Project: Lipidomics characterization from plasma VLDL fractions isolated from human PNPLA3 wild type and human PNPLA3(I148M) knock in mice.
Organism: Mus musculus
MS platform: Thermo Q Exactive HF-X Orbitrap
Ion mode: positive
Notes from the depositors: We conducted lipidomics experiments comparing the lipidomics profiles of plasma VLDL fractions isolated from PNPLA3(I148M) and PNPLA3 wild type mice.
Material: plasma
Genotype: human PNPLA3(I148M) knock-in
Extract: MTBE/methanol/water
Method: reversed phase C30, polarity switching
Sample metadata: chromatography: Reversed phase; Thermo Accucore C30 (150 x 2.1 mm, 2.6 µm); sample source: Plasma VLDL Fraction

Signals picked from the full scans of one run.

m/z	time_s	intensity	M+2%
369.350	1471	1.8e5	-
263.112	1471	1.5e5	-
444.187	1471	1.5e5	-
1042.028	1472	2.2e5	-
210.085	1472	1.9e5	-
245.161	1472	1.6e5	-
367.171	1472	1.5e5	-
215.139	1472	1.4e5	-
263.082	1473	1.7e5	-
419.315	1473	1.5e5	-
233.101	1473	1.5e5	-
262.050	1474	2.3e5	-
321.264	1474	2.0e5	-
305.157	1474	1.5e5	-
429.319	1474	1.4e5	-
668.618	1475	1.8e5	-
1127.124	1475	1.5e5	-
831.711	1475	1.5e5	-
384.347	1476	2.3e5	-
765.720	1476	1.5e5	-
344.176	1477	3.9e5	-
717.614	1477	3.0e5	-
705.591	1477	2.9e5	-
518.260	1477	2.0e5	-
224.775	1477	1.8e5	-
238.191	1477	1.6e5	-
228.146	1477	1.6e5	-
371.102	1477	1.4e5	-
310.112	1477	1.3e5	-
265.003	1477	1.2e5	-
814.715	1478	2.5e5	-
361.233	1478	1.8e5	-
430.364	1478	1.5e5	-
466.376	1478	1.5e5	-
216.146	1478	1.5e5	-
365.136	1478	2.8e5	-
203.150	1478	1.7e5	-
469.393	1479	1.9e5	-
689.644	1479	1.7e5	-
743.678	1479	1.6e5	-
